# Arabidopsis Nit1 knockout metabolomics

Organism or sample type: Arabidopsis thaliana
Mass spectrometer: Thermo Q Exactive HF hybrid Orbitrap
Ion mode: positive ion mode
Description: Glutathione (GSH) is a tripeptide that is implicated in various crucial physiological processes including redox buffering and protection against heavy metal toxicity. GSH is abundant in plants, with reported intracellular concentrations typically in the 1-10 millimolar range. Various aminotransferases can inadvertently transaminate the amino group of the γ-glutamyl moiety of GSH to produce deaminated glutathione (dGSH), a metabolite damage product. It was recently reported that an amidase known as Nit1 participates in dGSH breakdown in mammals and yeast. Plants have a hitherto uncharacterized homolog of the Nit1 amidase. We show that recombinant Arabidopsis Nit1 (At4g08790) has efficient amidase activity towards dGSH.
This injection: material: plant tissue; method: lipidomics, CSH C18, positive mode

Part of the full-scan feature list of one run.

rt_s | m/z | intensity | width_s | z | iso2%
32 | 265.1405 | 2.0e6 | 2 | 1 | -
32 | 270.2542 | 1.6e6 | 2 | 1 | -
32 | 247.1782 | 1.1e6 | 2 | - | -
33 | 258.2067 | 1.6e6 | 2 | - | -
33 | 671.2893 | 1.6e6 | 2 | 1 | -
33 | 240.1960 | 1.1e6 | 2 | - | -
33 | 694.3657 | 1.0e6 | 2 | 1 | -
33 | 687.2637 | 1.0e6 | 2 | 1 | -
33 | 256.1699 | 7.4e5 | 2 | - | -
33 | 202.2168 | 5.7e5 | 2 | - | -
33 | 303.2646 | 5.5e5 | 2 | - | -
33 | 665.4059 | 4.3e5 | 3 | 1 | -
33 | 266.1519 | 3.0e6 | 3 | 1 | 6
33 | 223.0539 | 5.6e5 | 1 | - | -
33 | 308.2067 | 4.4e5 | 2 | - | -
34 | 211.1695 | 2.1e6 | 3 | 1 | -
34 | 193.1589 | 1.9e6 | 3 | 1 | -
34 | 175.1483 | 1.2e6 | 3 | 1 | -
34 | 215.0525 | 7.6e5 | 2 | - | -
34 | 292.2637 | 6.1e5 | 2 | - | -
34 | 272.2334 | 5.4e5 | 3 | - | -
34 | 173.1650 | 3.0e6 | 2 | - | -
34 | 434.2388 | 1.6e6 | 2 | 1 | -
34 | 340.2484 | 8.8e5 | 3 | 1 | -
34 | 242.2117 | 4.9e5 | 5 | - | -
35 | 321.2031 | 3.2e6 | 2 | 1 | 8
35 | 256.0802 | 2.9e6 | 2 | - | -
35 | 882.4337 | 2.2e6 | 2 | 1 | -
35 | 244.1910 | 2.1e6 | 2 | 1 | -
35 | 170.0999 | 1.2e6 | 2 | - | -
35 | 272.0543 | 1.1e6 | 2 | - | -
35 | 281.1521 | 9.0e5 | 2 | - | -
35 | 335.2187 | 6.8e5 | 2 | - | -
35 | 278.1356 | 6.1e5 | 2 | - | -
35 | 266.1727 | 4.5e5 | 2 | - | -
35 | 291.1957 | 1.3e6 | 4 | 1 | -
35 | 337.1986 | 1.3e6 | 2 | - | -
35 | 237.0693 | 7.9e5 | 2 | - | -
36 | 228.2324 | 4.7e6 | 2 | 1 | -
36 | 272.2223 | 4.4e6 | 2 | 1 | -
36 | 254.2117 | 1.9e6 | 2 | 1 | -
36 | 181.1224 | 1.0e6 | 2 | 1 | -
36 | 317.2802 | 7.7e5 | 2 | - | -
36 | 381.3114 | 5.5e5 | 4 | 1 | -
36 | 294.2043 | 5.4e5 | 1 | - | -
36 | 255.1592 | 9.7e5 | 2 | - | -
36 | 650.3391 | 5.8e5 | 2 | 1 | -
36 | 210.1854 | 5.7e5 | 3 | - | -
36 | 300.2171 | 5.6e5 | 2 | - | -
37 | 558.2840 | 1.0e6 | 2 | 2 | -
37 | 272.1858 | 8.9e5 | 2 | - | -
37 | 229.0684 | 1.2e6 | 2 | 1 | -
37 | 259.2018 | 7.2e5 | 2 | - | -
37 | 1098.5338 | 5.9e5 | 2 | 1 | -
38 | 415.2118 | 1.9e6 | 2 | 1 | -
38 | 460.2699 | 1.6e6 | 2 | 1 | -
38 | 343.2958 | 1.3e6 | 2 | 1 | -
38 | 432.2383 | 8.7e5 | 2 | 1 | -
38 | 258.2431 | 7.5e5 | 1 | - | -
38 | 248.1141 | 4.8e5 | 1 | - | -
39 | 345.2040 | 2.0e6 | 2 | 1 | -
39 | 327.0084 | 1.8e6 | 2 | - | -
39 | 329.0054 | 1.6e6 | 2 | - | -
39 | 305.2113 | 8.4e5 | 2 | 1 | -
39 | 361.1778 | 7.5e5 | 2 | - | -
39 | 323.2219 | 5.5e5 | 3 | - | -
39 | 372.0662 | 5.0e5 | 2 | - | -
39 | 374.0631 | 4.9e5 | 2 | - | -
39 | 331.0024 | 4.6e5 | 2 | - | -
39 | 275.2008 | 2.5e6 | 2 | 1 | 14
39 | 257.1902 | 9.8e5 | 2 | 1 | -
40 | 1049.3261 | 4.8e6 | 2 | 1 | -
40 | 1049.0759 | 2.8e6 | 3 | 2 | -
40 | 1049.8272 | 2.3e6 | 3 | - | -
40 | 1048.8252 | 1.3e6 | 3 | - | -
40 | 666.3340 | 8.0e5 | 2 | 2 | -
40 | 294.2279 | 5.7e5 | 2 | - | -
40 | 1052.8303 | 8.9e5 | 2 | 1 | -
40 | 1052.5792 | 6.5e5 | 3 | 2 | -
40 | 1053.3310 | 5.2e5 | 2 | - | -
41 | 141.0005 | 3.1e6 | 82 | 1 | -
41 | 214.1020 | 1.1e6 | 7 | - | -
41 | 271.1443 | 8.8e5 | 2 | - | -
41 | 502.3165 | 8.2e5 | 2 | - | -
41 | 271.1695 | 8.2e5 | 2 | - | -
41 | 281.1385 | 6.9e5 | 2 | - | -
42 | 261.1810 | 2.1e6 | 2 | - | -
42 | 230.2480 | 1.8e6 | 1 | 1 | -
42 | 437.1937 | 1.7e6 | 3 | 1 | 3
42 | 453.1678 | 9.5e5 | 2 | 1 | -
42 | 301.2851 | 8.2e5 | 2 | 1 | -
42 | 172.1697 | 6.5e5 | 2 | - | -
42 | 459.2492 | 5.7e5 | 2 | - | -
42 | 256.2273 | 1.4e6 | 4 | 1 | -
42 | 243.0841 | 5.2e5 | 2 | - | -
42 | 330.2640 | 6.8e5 | 5 | 1 | -
42 | 285.2063 | 5.2e5 | 2 | - | -
42 | 359.1831 | 4.4e5 | 2 | - | -
43 | 131.1292 | 2.1e6 | 7 | - | -
43 | 382.2955 | 1.8e6 | 3 | 1 | -
